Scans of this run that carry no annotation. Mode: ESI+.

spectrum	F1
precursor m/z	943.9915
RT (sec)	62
323.0724; 11
404.4785; 7
533.9702; 7
549.2693; 6
580.5264; 6
667.3646; 6
694.8526; 7
715.3991; 7
777.5630; 7
780.2966; 6
785.7057; 6
786.3257; 7
905.2618; 7
943.9908; 100

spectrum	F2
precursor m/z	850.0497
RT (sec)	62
285.9988; 11
312.8427; 9
358.0881; 9
515.9725; 8
581.0744; 7
582.9169; 6
657.9614; 7
695.9662; 9
769.5883; 10
797.8736; 7
807.9299; 7
807.9989; 100
809.0014; 27
845.0027; 7

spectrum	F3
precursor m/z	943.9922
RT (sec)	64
227.1304; 8
508.8485; 8
560.0524; 7
560.8998; 6
585.8817; 7
653.9635; 9
702.2504; 7
739.4788; 11
740.3623; 9
746.9121; 6
755.5404; 7
770.9258; 6
839.7734; 7
943.9949; 100

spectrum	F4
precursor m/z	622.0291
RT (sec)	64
299.1919; 6
312.0904; 10
361.1351; 6
378.9572; 9
396.9406; 10
413.9804; 14
455.9741; 7
478.0036; 7
493.4391; 13
540.0037; 13
552.9218; 7
558.0570; 8
608.8973; 9
622.0330; 100

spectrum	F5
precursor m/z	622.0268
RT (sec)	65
201.0150; 4
265.1452; 4
303.1611; 4
320.9073; 5
355.9665; 5
372.0356; 5
436.9769; 6
464.9812; 7
465.0652; 4
526.0089; 5
539.0215; 7
540.0010; 16
541.0092; 7
622.0303; 100

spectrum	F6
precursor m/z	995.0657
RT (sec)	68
238.0684; 9
241.0776; 8
605.4727; 10
622.9018; 8
641.9794; 9
658.9024; 11
659.8080; 8
671.4354; 17
755.8051; 9
756.3915; 10
922.0102; 100
923.0296; 17
924.0369; 13
925.0415; 8

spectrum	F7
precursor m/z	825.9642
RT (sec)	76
381.9502; 8
425.0370; 8
426.5092; 10
443.9608; 12
482.9254; 9
484.9718; 10
535.4637; 9
541.1161; 14
580.5724; 10
610.9119; 11
634.8888; 12
747.0344; 12
823.0366; 11
825.9707; 100

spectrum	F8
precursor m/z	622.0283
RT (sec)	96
227.9884; 6
281.0599; 8
305.2085; 9
320.0563; 13
374.9711; 10
400.4354; 9
409.8707; 7
415.9646; 6
417.9357; 9
440.4976; 8
477.9971; 6
482.9563; 5
540.0011; 25
622.0300; 100

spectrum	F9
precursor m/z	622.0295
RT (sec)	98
192.0392; 5
302.0080; 5
311.0341; 5
335.2588; 5
360.9603; 7
371.9616; 5
372.1111; 7
390.3889; 5
399.9545; 4
412.8545; 5
441.0185; 5
512.0374; 7
540.0002; 15
622.0313; 100

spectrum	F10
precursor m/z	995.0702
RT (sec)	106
458.2352; 7
482.9301; 12
618.6932; 8
626.0330; 8
639.5148; 10
653.9259; 11
699.1813; 11
734.9322; 8
802.0728; 8
871.9571; 7
922.0154; 100
922.6234; 7
923.0087; 42
955.8971; 7

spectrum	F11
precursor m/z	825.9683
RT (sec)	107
388.9436; 20
440.9382; 17
506.2352; 16
515.9625; 16
526.9766; 14
527.9650; 11
538.0469; 17
548.0259; 13
610.6161; 27
640.0563; 15
758.7557; 19
783.9243; 15
822.0232; 17
825.9676; 100

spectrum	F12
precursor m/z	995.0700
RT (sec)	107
255.1205; 15
304.1575; 15
349.1986; 11
448.0724; 12
533.5234; 19
541.5952; 18
668.9841; 17
740.8140; 12
771.4860; 18
851.2051; 12
922.0052; 100
923.0118; 29
924.0310; 17
951.9612; 12

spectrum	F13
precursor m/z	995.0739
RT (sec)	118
317.1222; 9
462.8045; 12
506.0550; 9
646.9745; 10
662.4604; 10
698.4435; 10
738.9308; 11
818.2639; 16
842.8809; 10
921.8264; 14
921.8809; 10
922.0193; 100
922.2224; 16
923.0148; 10

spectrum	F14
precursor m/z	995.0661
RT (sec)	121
340.9548; 5
581.9272; 5
608.0572; 8
618.9583; 5
649.9422; 5
659.7639; 5
694.7995; 5
706.9017; 5
723.0613; 12
809.9283; 6
922.0065; 100
923.0140; 24
923.4778; 5
924.0248; 6

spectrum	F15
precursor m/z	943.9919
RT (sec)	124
273.1201; 8
275.0475; 6
345.1828; 7
488.1053; 7
592.9338; 8
653.9402; 8
655.9884; 8
680.3892; 6
714.0707; 5
732.1540; 6
732.7913; 7
902.4088; 6
922.0158; 6
943.9891; 100

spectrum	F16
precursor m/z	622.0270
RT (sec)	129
265.1478; 6
369.1044; 7
378.4549; 8
393.9717; 12
427.0060; 6
431.8562; 5
440.9523; 6
442.4883; 7
477.9854; 16
537.0679; 7
540.0091; 9
540.0256; 9
558.0333; 8
622.0298; 100

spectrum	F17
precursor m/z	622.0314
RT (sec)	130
274.9659; 12
316.9813; 6
343.1995; 8
347.9620; 6
364.1500; 7
393.9697; 12
406.0276; 7
409.1003; 6
415.9565; 7
434.8043; 9
498.0555; 6
540.0098; 8
558.0121; 12
622.0275; 100

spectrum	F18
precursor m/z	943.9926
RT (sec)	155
304.0578; 10
347.1057; 11
425.1372; 11
475.0708; 18
521.2249; 11
550.8920; 18
592.2435; 13
604.8397; 10
631.2939; 13
828.2610; 11
831.0821; 16
849.2308; 12
883.0849; 11
943.9917; 100

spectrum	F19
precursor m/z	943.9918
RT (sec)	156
255.1073; 66
301.0635; 89
306.0840; 91
309.0142; 75
346.1960; 81
425.1501; 66
473.0674; 88
569.8617; 74
621.0577; 85
625.5680; 100
656.3903; 74
703.1563; 74
839.0914; 66
934.9323; 81

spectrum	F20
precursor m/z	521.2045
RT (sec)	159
240.0980; 14
241.1415; 52
243.1223; 80
255.0507; 17
301.0706; 100
302.1010; 18
314.0717; 18
319.1032; 16
347.1216; 16
387.0506; 18
411.9410; 16
422.8689; 13
456.9253; 16
460.8018; 18

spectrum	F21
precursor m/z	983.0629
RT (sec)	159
302.0696; 17
375.9459; 20
411.2025; 15
497.1308; 19
674.4922; 17
681.0002; 15
683.1793; 18
739.0057; 16
741.9001; 16
808.8956; 19
921.7843; 26
922.0224; 100
923.0124; 52
969.0095; 22

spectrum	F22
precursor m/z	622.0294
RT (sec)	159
196.0274; 12
301.0742; 13
308.0193; 16
341.1665; 20
372.0028; 13
381.0588; 16
387.0049; 12
388.0644; 12
409.1792; 13
462.0703; 19
464.0941; 14
540.0073; 17
579.1194; 12
622.0243; 100

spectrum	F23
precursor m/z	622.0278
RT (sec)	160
307.1770; 6
338.9418; 6
343.1741; 11
346.0954; 7
389.4181; 7
393.9739; 12
395.9732; 6
414.0973; 6
427.0498; 7
427.5048; 8
470.1367; 7
530.0642; 6
540.0041; 9
622.0332; 100

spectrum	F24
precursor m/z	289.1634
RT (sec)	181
170.0608; 17
180.0505; 11
198.0523; 14
199.0700; 9
207.1757; 9
212.0739; 9
218.1192; 10
226.0451; 12
227.0597; 10
230.0454; 12
242.0766; 9
254.0450; 100
255.0494; 16
272.0583; 12

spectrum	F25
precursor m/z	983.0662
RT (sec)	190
309.1672; 10
334.0394; 16
398.1904; 12
478.0931; 10
511.1105; 11
580.9834; 11
617.1063; 12
669.1642; 10
747.4879; 16
798.1994; 10
823.7016; 11
922.0079; 100
923.0166; 41
952.2277; 10

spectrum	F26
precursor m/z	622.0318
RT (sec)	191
216.0622; 19
218.1648; 12
257.1076; 13
325.0798; 14
361.9963; 12
362.0688; 15
367.0898; 13
410.9521; 13
461.1876; 17
507.0117; 12
510.5345; 15
528.0029; 13
540.0060; 18
622.0275; 100

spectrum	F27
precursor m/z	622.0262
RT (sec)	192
182.0916; 13
226.0977; 12
259.1842; 17
299.0622; 13
303.0227; 21
329.0532; 14
347.1632; 16
356.2235; 16
369.2028; 13
390.0813; 18
540.0021; 21
550.6560; 13
574.3541; 12
622.0232; 100

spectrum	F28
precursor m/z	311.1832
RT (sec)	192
164.0875; 7
169.9876; 5
204.0811; 8
207.1455; 6
209.0912; 6
214.0500; 5
236.1280; 8
253.1028; 5
254.0389; 5
257.0837; 7
278.0817; 5
281.1943; 5
293.0983; 5
311.1830; 100

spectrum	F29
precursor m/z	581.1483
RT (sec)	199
227.1256; 18
231.0601; 18
258.1542; 13
287.0521; 100
288.0644; 36
295.1901; 13
321.0541; 12
323.1289; 12
327.1247; 12
381.8008; 13
407.4612; 12
444.2317; 14
461.1682; 11
566.2329; 11

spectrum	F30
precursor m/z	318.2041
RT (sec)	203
177.0996; 7
181.0814; 5
200.1399; 5
207.1037; 8
212.0865; 5
217.0600; 8
233.0687; 5
241.0952; 6
243.0664; 6
245.1332; 9
256.2675; 6
257.0167; 9
300.1981; 20
318.2056; 100

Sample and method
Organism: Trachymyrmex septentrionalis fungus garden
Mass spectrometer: maXis
Extract: dichloromethane/methanol
Material: fungus garden
Method: C18 reversed phase, ESI, maXis Q-TOF
Title: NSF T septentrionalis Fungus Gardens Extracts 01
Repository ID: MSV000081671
